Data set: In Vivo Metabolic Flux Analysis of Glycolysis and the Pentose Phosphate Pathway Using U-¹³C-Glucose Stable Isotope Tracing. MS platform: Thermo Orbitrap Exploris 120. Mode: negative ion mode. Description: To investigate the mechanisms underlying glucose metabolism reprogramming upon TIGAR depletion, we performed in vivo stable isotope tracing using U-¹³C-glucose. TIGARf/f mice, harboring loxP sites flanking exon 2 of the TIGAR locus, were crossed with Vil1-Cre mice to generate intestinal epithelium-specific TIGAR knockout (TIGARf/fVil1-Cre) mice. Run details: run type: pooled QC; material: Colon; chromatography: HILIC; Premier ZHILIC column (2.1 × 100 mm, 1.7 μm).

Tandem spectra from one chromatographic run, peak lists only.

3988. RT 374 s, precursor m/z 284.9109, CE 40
196.895 | 1000
202.079 | 581
203.087 | 518
178.884 | 250
201.071 | 238
78.959 | 178
164.905 | 96
116.928 | 94
284.912 | 44
100.934 | 41
179.893 | 34

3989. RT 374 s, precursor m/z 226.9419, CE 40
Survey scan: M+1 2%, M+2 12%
78.959 | 1000
202.079 | 538
203.087 | 480
226.942 | 287
201.072 | 262
182.952 | 134
156.937 | 33

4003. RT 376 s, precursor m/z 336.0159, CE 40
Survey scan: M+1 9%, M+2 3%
202.079 | 1000
124.008 | 884
203.087 | 782
96.970 | 595
201.072 | 454
80.965 | 315
136.008 | 269
78.959 | 213
166.018 | 145
79.957 | 123
238.039 | 114
336.016 | 86
220.030 | 64
202.054 | 37

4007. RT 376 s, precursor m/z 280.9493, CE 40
202.079 | 1000
203.087 | 886
78.959 | 632
201.071 | 475
134.048 | 161
233.853 | 56
203.050 | 38
202.054 | 27
96.063 | 26
211.772 | 25

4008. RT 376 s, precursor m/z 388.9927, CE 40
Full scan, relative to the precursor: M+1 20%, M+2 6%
116.929 | 1000
202.079 | 585
203.087 | 481
201.072 | 244
100.934 | 64
388.995 | 57
264.992 | 55
308.983 | 32
221.003 | 31
238.978 | 27
179.976 | 26
125.966 | 25
202.054 | 22

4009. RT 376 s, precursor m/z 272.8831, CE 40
202.079 | 1000
203.087 | 940
116.929 | 779
201.071 | 421
272.882 | 144
96.009 | 76
157.052 | 37
202.054 | 31
270.064 | 28
179.997 | 25

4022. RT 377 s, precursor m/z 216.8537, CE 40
59.014 | 1000
199.851 | 985
116.929 | 730
202.079 | 628
216.854 | 606
203.087 | 582
174.993 | 326
201.072 | 266
199.827 | 49
132.982 | 47
78.959 | 42
99.926 | 36
120.145 | 22
123.868 | 22

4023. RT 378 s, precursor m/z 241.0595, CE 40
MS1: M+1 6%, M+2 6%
78.959 | 1000
202.079 | 908
203.087 | 885
96.970 | 792
201.071 | 417
59.014 | 144
162.894 | 83
241.060 | 61
222.862 | 52
164.891 | 49
81.926 | 32
212.876 | 30

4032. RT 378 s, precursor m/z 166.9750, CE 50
148.974 | 1000
78.959 | 699
138.953 | 598
120.942 | 343
68.995 | 188
74.022 | 174

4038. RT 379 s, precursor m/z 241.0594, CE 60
202.079 | 1000
203.087 | 883
201.071 | 479
78.959 | 202
113.036 | 137
164.896 | 106
203.052 | 53
59.014 | 41
210.003 | 36

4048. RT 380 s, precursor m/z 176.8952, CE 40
78.959 | 1000
176.895 | 796
115.383 | 175

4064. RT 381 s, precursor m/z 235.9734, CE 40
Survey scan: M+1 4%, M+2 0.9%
59.014 | 1000
116.929 | 189
202.079 | 183
203.087 | 179
60.017 | 83
201.071 | 82
133.968 | 49
177.958 | 36
194.983 | 33
89.978 | 32
138.988 | 31
192.985 | 24
80.965 | 23

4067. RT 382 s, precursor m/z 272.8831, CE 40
202.079 | 1000
203.087 | 871
116.929 | 584
201.072 | 492
272.884 | 117
202.103 | 40
143.966 | 27
69.974 | 26

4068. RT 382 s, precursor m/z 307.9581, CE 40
203.087 | 1000
202.079 | 993
201.071 | 545
203.948 | 89
131.963 | 78
159.958 | 57
161.938 | 42
72.965 | 40
250.098 | 32
87.070 | 32
69.014 | 31
58.918 | 28

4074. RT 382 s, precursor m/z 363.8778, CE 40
202.079 | 1000
203.087 | 904
201.072 | 504
175.884 | 51
237.885 | 47
231.910 | 47
144.945 | 41
319.887 | 38
275.900 | 35
60.051 | 32
78.959 | 29

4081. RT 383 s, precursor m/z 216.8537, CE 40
59.014 | 1000
202.079 | 748
199.851 | 679
203.087 | 652
116.929 | 531
216.854 | 494
201.072 | 353
174.993 | 295
132.982 | 39
99.926 | 37
202.103 | 27
111.009 | 26

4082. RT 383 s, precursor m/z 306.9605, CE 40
202.079 | 1000
203.087 | 869
201.071 | 484
202.103 | 41
119.160 | 29

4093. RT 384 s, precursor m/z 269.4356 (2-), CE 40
202.079 | 1000
203.087 | 923
78.959 | 642
201.071 | 549
111.020 | 309
313.818 | 68
233.855 | 47
145.688 | 39
70.167 | 39
223.999 | 38
168.669 | 33
70.893 | 32
95.869 | 30

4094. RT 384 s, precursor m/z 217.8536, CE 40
202.079 | 1000
203.087 | 896
201.071 | 512
200.851 | 263
217.855 | 228
117.929 | 114
116.929 | 113
59.014 | 103
60.017 | 44

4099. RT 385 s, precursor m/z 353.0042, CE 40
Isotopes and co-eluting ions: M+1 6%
202.079 | 1000
203.087 | 898
78.959 | 706
201.072 | 388
96.969 | 338
353.004 | 292
241.013 | 136
255.029 | 125
110.986 | 110
334.994 | 84
259.022 | 70
223.002 | 56
75.002 | 37
124.132 | 33

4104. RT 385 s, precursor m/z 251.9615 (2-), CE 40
111.020 | 1000
202.079 | 803
203.087 | 695
278.872 | 573
78.959 | 341
201.072 | 338
392.906 | 99
260.863 | 96
198.906 | 55
410.914 | 47
63.714 | 35
185.581 | 28
66.424 | 27
201.028 | 26

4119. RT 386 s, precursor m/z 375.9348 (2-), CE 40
202.079 | 1000
203.087 | 913
201.071 | 513
111.020 | 141
78.959 | 119
87.009 | 41
203.053 | 40
736.926 | 40
257.084 | 38
96.970 | 37
627.143 | 36
89.528 | 36
125.290 | 34

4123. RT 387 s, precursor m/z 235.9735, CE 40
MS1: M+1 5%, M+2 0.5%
59.014 | 1000
202.079 | 348
203.087 | 300
201.072 | 172
116.929 | 148
60.017 | 118
194.982 | 65
133.968 | 48
177.959 | 47
80.965 | 29
192.986 | 22

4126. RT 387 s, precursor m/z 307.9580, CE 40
202.079 | 1000
203.087 | 921
201.071 | 506
203.948 | 91
131.963 | 52
175.953 | 45
159.957 | 43
161.938 | 33
77.008 | 30

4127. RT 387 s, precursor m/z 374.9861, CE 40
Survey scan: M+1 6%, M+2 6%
202.079 | 1000
203.087 | 885
201.071 | 442
78.959 | 441
374.986 | 425
110.986 | 164
342.962 | 156
255.029 | 143
273.039 | 100
96.970 | 98
356.976 | 65
241.012 | 58
223.002 | 39
167.014 | 32

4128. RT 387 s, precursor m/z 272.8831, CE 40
202.079 | 1000
203.087 | 795
201.071 | 446
116.929 | 445
78.959 | 337
110.985 | 203
272.885 | 106
241.013 | 63
96.970 | 61
202.054 | 43

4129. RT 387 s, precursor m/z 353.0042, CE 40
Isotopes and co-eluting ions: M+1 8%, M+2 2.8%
202.079 | 1000
203.087 | 909
201.072 | 449
78.959 | 301
96.970 | 137
98.974 | 98
80.964 | 75
337.001 | 60
243.017 | 57
257.031 | 53
236.094 | 35
243.831 | 33
212.085 | 33
191.236 | 31

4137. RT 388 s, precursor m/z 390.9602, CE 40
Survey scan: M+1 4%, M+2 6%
202.079 | 1000
203.087 | 883
78.959 | 507
201.071 | 475
390.960 | 305
273.038 | 203
110.985 | 163
96.970 | 92
241.012 | 79
358.935 | 77
255.028 | 69
291.107 | 44
279.240 | 37
145.916 | 32

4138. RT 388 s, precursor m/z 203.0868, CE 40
59.014 | 1000
203.087 | 916
201.072 | 427
130.965 | 313
86.939 | 221
114.970 | 136
86.975 | 104
158.960 | 93
88.955 | 72
90.934 | 59
159.034 | 59
102.934 | 54
142.975 | 48

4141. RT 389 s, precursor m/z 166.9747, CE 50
78.959 | 1000
148.973 | 748
138.953 | 511
68.996 | 198

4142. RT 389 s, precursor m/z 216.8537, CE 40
199.851 | 1000
59.014 | 953
116.929 | 737
216.854 | 610
202.079 | 491
203.087 | 374
174.992 | 236
201.071 | 230
99.926 | 44
199.827 | 32

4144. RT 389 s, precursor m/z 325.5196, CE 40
202.079 | 1000
203.087 | 859
78.959 | 503
201.072 | 494
134.047 | 397
158.925 | 113
183.013 | 61
96.970 | 57
174.980 | 51
211.002 | 46
107.037 | 41
175.959 | 35
272.959 | 35
72.923 | 33

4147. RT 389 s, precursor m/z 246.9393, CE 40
202.079 | 1000
203.087 | 897
201.072 | 446
130.965 | 107
202.950 | 96
86.939 | 92
114.970 | 91
160.939 | 87
88.954 | 81
116.950 | 79
158.960 | 60
120.952 | 37
78.959 | 33
188.202 | 31

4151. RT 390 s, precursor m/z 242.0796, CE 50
202.079 | 1000
203.087 | 831
201.072 | 410
78.959 | 88
59.014 | 54
225.152 | 39
84.992 | 32

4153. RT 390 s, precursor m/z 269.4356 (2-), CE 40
202.079 | 1000
203.087 | 912
201.071 | 486
78.959 | 291
111.020 | 86
61.528 | 37
136.913 | 35
491.370 | 34
62.778 | 34
78.720 | 34
239.862 | 34

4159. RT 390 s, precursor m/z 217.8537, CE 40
202.079 | 1000
203.087 | 854
201.072 | 480
200.851 | 461
217.854 | 332
116.929 | 249
117.929 | 215
59.014 | 104
158.948 | 47
114.958 | 36
136.125 | 33

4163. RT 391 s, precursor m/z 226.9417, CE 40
78.959 | 1000
202.079 | 533
203.087 | 463
201.072 | 264
226.943 | 102
208.933 | 39

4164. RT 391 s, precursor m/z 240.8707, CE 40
202.079 | 1000
203.087 | 967
240.871 | 659
201.071 | 473
59.014 | 153
96.970 | 100
162.894 | 96
78.959 | 94
202.103 | 52
222.862 | 42
203.812 | 40
112.009 | 38
53.950 | 36
201.028 | 35

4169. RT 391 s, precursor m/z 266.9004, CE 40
196.895 | 1000
202.079 | 709
203.087 | 595
201.072 | 309
78.959 | 278
178.884 | 190
148.965 | 66
180.900 | 42
238.879 | 30
82.031 | 23
250.130 | 22

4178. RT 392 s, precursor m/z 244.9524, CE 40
156.936 | 1000
202.079 | 904
78.959 | 764
203.087 | 694
148.965 | 483
201.072 | 370
226.942 | 144
174.947 | 43
202.054 | 34
236.880 | 29
60.017 | 29

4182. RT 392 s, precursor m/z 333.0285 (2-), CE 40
202.079 | 1000
203.087 | 871
201.071 | 529
128.035 | 364
232.954 | 241
184.933 | 157
216.971 | 137
115.912 | 90
264.928 | 81
143.046 | 73
233.952 | 68
175.019 | 59
361.998 | 48
304.063 | 37

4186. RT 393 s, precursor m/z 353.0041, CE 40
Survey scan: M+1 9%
202.079 | 1000
203.087 | 940
201.071 | 549
78.959 | 398
353.006 | 182
96.970 | 127
110.986 | 68
203.111 | 49
96.961 | 48
241.011 | 47
61.072 | 35

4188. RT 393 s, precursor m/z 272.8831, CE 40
202.079 | 1000
203.087 | 965
116.929 | 810
201.072 | 474
272.884 | 167
96.970 | 88
202.057 | 42
78.959 | 41
57.040 | 38

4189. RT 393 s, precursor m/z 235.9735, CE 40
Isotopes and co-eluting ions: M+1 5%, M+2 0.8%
59.014 | 1000
203.087 | 182
202.079 | 180
116.929 | 139
60.017 | 87
201.072 | 80
133.968 | 52
194.982 | 44
177.958 | 41
89.979 | 33
138.988 | 22
80.965 | 21

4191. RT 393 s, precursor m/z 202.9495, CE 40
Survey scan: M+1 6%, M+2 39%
59.014 | 1000
201.071 | 527
130.965 | 246
86.939 | 173
114.970 | 146
90.934 | 96
88.954 | 93
158.960 | 91
161.011 | 60
159.034 | 55
86.975 | 54
57.035 | 49
160.941 | 45

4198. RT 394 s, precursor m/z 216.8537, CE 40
59.014 | 1000
199.851 | 664
116.929 | 582
202.079 | 560
203.087 | 455
216.854 | 411
174.993 | 261
201.071 | 225
99.927 | 28
199.828 | 25
78.959 | 24

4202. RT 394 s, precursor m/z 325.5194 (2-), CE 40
202.079 | 1000
203.087 | 757
134.047 | 483
78.959 | 470
201.072 | 385
158.925 | 125
257.993 | 100
96.970 | 67
174.982 | 67
211.002 | 54
175.959 | 48
243.027 | 44
304.985 | 42
219.083 | 30

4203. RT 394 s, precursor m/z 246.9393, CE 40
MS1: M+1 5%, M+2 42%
202.079 | 1000
203.087 | 859
201.071 | 429
114.970 | 78
202.951 | 66
130.966 | 52
203.051 | 44
202.054 | 44
158.960 | 43
86.939 | 41
88.955 | 38
78.960 | 34
201.050 | 34
201.030 | 32

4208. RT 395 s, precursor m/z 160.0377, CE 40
133.027 | 1000
160.039 | 616
117.929 | 486
66.010 | 217
118.017 | 159
115.950 | 143
116.929 | 83
100.926 | 76
57.025 | 62

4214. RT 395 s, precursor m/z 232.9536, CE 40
202.079 | 1000
203.087 | 837
201.071 | 408
87.016 | 30
214.915 | 30

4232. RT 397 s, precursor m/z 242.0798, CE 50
202.079 | 1000
203.087 | 809
201.071 | 382
177.913 | 30

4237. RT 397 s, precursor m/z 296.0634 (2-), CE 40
202.079 | 1000
203.087 | 780
201.072 | 503
128.036 | 135
74.025 | 134
143.047 | 99
127.052 | 50
272.090 | 48
584.808 | 38
257.305 | 37
78.199 | 35
73.356 | 33
122.162 | 33
135.304 | 32

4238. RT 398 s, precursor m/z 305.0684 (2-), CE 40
143.046 | 1000
128.036 | 833
202.079 | 383
203.087 | 340
272.089 | 311
74.025 | 291
99.057 | 269
179.046 | 208
254.079 | 204
201.072 | 200
210.089 | 188
58.030 | 159
144.050 | 143
273.093 | 140

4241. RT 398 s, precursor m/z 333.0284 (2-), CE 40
128.035 | 1000
232.954 | 729
202.079 | 426
184.933 | 354
216.971 | 352
203.087 | 333
233.952 | 258
304.061 | 223
143.046 | 211
201.071 | 201
115.911 | 197
264.926 | 193
175.018 | 153
100.004 | 136

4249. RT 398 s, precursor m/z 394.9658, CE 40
202.079 | 1000
203.087 | 790
201.071 | 478
265.924 | 236
231.937 | 124
123.886 | 114
202.054 | 45
329.008 | 44
394.966 | 42
127.933 | 35
186.969 | 33
332.690 | 33
390.245 | 31
361.044 | 29

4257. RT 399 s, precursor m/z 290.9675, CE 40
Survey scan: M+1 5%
202.079 | 1000
203.087 | 890
201.072 | 521
78.959 | 491
290.968 | 206
96.970 | 190
158.926 | 75
174.981 | 69
192.992 | 64
211.002 | 40
169.873 | 36
286.776 | 33
214.869 | 32

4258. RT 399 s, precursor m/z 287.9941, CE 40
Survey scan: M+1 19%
202.079 | 1000
203.087 | 910
59.014 | 554
201.072 | 432
70.082 | 33
145.924 | 33
122.844 | 31

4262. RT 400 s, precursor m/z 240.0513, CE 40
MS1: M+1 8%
202.079 | 1000
203.087 | 931
110.025 | 489
201.072 | 390
65.081 | 36

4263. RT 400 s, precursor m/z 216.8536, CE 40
59.014 | 1000
202.079 | 854
203.087 | 710
199.851 | 602
116.929 | 463
201.072 | 380
216.854 | 355
174.993 | 303
120.956 | 33
99.927 | 31
201.801 | 29
112.962 | 26
101.129 | 24

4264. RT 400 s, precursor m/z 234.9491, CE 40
59.014 | 1000
202.079 | 235
203.087 | 190
201.071 | 118
131.973 | 74
175.962 | 43
87.983 | 38

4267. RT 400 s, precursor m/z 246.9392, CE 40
202.079 | 1000
203.087 | 819
201.071 | 509
202.951 | 50
130.966 | 46
86.939 | 33
84.030 | 31

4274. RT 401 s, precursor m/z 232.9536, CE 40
202.079 | 1000
203.087 | 882
201.072 | 371
202.054 | 32
167.859 | 30

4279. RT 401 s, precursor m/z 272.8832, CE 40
202.079 | 1000
116.929 | 944
203.087 | 737
201.071 | 478
272.884 | 211
236.863 | 35

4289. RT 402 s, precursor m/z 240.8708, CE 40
202.079 | 1000
203.087 | 985
240.871 | 887
201.071 | 465
59.014 | 140
162.894 | 131
222.861 | 50
202.103 | 43
78.959 | 36

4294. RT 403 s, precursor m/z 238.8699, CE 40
202.079 | 1000
203.087 | 900
238.870 | 809
59.014 | 494
201.071 | 466
160.893 | 102
220.859 | 65
223.028 | 59
116.929 | 57
207.041 | 55
196.980 | 46
135.966 | 45
194.907 | 33
158.926 | 29

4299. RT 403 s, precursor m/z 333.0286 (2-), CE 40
202.079 | 1000
203.087 | 910
201.071 | 467
128.035 | 124
232.954 | 73
184.932 | 41
233.955 | 40
304.058 | 33
216.969 | 32
163.162 | 31
215.479 | 26
85.324 | 26
190.186 | 24

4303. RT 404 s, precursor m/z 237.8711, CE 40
202.079 | 1000
203.087 | 860
237.871 | 677
201.071 | 498
59.014 | 464
60.017 | 110
159.895 | 96
117.929 | 86
116.929 | 82
61.018 | 41
219.863 | 40
134.971 | 33
195.983 | 33

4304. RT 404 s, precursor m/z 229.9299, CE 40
202.079 | 1000
203.087 | 979
145.099 | 520
201.072 | 420
78.959 | 73
201.030 | 36
186.162 | 33

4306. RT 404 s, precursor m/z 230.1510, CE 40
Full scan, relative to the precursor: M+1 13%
202.079 | 1000
203.087 | 867
145.098 | 601
201.071 | 415
230.151 | 227
186.162 | 54
78.959 | 46
201.093 | 31
219.084 | 30
203.052 | 27
179.973 | 26
79.871 | 24
59.090 | 21

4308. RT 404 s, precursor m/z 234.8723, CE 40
59.014 | 1000
202.079 | 100
203.087 | 83
131.973 | 70
234.872 | 61
201.071 | 48
175.963 | 48
87.983 | 31

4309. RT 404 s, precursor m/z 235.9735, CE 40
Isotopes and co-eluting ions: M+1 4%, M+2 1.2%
59.014 | 1000
116.929 | 214
202.079 | 196
203.087 | 180
201.072 | 95
60.017 | 72
133.968 | 44
194.982 | 39
177.958 | 37
80.966 | 24
192.985 | 21

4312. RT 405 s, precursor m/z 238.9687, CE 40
202.079 | 1000
203.087 | 925
59.014 | 889
201.071 | 464
160.893 | 123
223.028 | 72
116.929 | 70
196.980 | 68
118.927 | 56
207.042 | 54
220.859 | 54
179.956 | 53

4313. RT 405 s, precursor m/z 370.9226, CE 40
202.079 | 1000
203.087 | 909
59.014 | 516
201.072 | 426
193.963 | 218
235.974 | 128
328.911 | 50
183.117 | 35
248.284 | 31
272.236 | 31
269.900 | 30

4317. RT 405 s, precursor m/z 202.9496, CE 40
59.014 | 1000
201.072 | 622
130.965 | 178
86.939 | 98
114.971 | 74

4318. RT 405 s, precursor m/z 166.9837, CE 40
166.984 | 1000
148.973 | 869
138.953 | 201
120.942 | 84
152.994 | 80

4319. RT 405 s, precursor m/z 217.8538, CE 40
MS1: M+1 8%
202.079 | 1000
203.087 | 875
200.851 | 446
201.072 | 417
217.854 | 241
117.929 | 139
59.014 | 137
116.929 | 127
114.958 | 86
60.017 | 69
158.947 | 46
90.971 | 35
168.087 | 33
161.995 | 30

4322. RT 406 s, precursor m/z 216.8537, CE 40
59.014 | 1000
199.851 | 804
116.929 | 618
216.854 | 523
202.079 | 480
203.087 | 425
174.993 | 271
201.071 | 220
99.926 | 33
199.827 | 27
132.982 | 25
78.959 | 21

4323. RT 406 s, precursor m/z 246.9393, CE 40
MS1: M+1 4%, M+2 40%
202.079 | 1000
203.087 | 930
201.072 | 503
202.951 | 60
130.966 | 52
158.962 | 36
150.953 | 35
219.082 | 34
183.188 | 33
53.945 | 31
114.850 | 31

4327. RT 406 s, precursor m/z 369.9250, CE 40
202.079 | 1000
203.087 | 828
201.072 | 446
59.014 | 414
235.974 | 148
193.964 | 97

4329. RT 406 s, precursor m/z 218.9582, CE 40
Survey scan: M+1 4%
202.079 | 1000
203.087 | 858
201.071 | 566
159.945 | 183
201.851 | 140
115.955 | 111
162.916 | 104
59.014 | 97
174.969 | 84
201.050 | 62
178.911 | 56
116.929 | 51
177.904 | 40
175.061 | 37

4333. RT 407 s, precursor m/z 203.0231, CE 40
59.014 | 1000
201.072 | 605
130.965 | 109
86.939 | 97
203.024 | 91
159.034 | 55
158.960 | 49
114.970 | 42
73.065 | 40
133.001 | 39

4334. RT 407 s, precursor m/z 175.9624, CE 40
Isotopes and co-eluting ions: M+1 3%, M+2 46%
87.983 | 1000
59.014 | 959
131.973 | 836
152.987 | 349

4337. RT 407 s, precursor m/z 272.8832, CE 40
116.929 | 1000
202.079 | 673
203.087 | 583
201.071 | 349
272.883 | 247
254.873 | 31
78.959 | 25
54.989 | 21
95.901 | 20

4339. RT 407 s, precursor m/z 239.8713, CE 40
202.079 | 1000
203.087 | 823
239.871 | 625
201.071 | 437
161.894 | 76
59.014 | 54
228.887 | 33
224.031 | 30
112.861 | 28

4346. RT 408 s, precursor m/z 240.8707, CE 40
240.871 | 1000
202.079 | 639
203.087 | 603
201.072 | 289
162.894 | 147
59.014 | 125
78.959 | 22

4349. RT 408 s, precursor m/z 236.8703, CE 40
59.014 | 1000
116.929 | 204
202.079 | 150
203.087 | 129
236.870 | 84
201.072 | 71
60.017 | 68
133.968 | 51
177.958 | 46
194.982 | 31
89.978 | 30
192.985 | 21

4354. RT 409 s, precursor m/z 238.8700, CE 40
202.079 | 1000
238.870 | 996
59.014 | 853
203.087 | 849
201.071 | 453
160.893 | 108
116.928 | 98
135.966 | 65
223.028 | 45
220.859 | 41
179.956 | 34
207.042 | 31
217.971 | 30
153.094 | 29

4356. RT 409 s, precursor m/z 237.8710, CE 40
237.872 | 1000
202.079 | 953
203.087 | 822
59.014 | 641
201.072 | 409
117.929 | 183
60.017 | 161
159.894 | 123
116.929 | 116
61.018 | 56
178.962 | 33
195.980 | 32
95.003 | 29
61.988 | 27

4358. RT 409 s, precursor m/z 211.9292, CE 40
202.079 | 1000
203.087 | 927
167.928 | 571
201.071 | 473
169.909 | 255
185.940 | 253
59.014 | 183
187.919 | 117
152.916 | 85
108.926 | 83
149.919 | 82
151.899 | 41
76.970 | 30
59.931 | 26

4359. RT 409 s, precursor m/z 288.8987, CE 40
202.079 | 1000
203.087 | 942
201.072 | 394
229.885 | 320
244.910 | 127
288.899 | 102

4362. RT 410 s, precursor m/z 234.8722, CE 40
59.014 | 1000
202.079 | 73
131.973 | 68
203.087 | 65
234.872 | 61
175.962 | 52
201.071 | 33
87.983 | 28
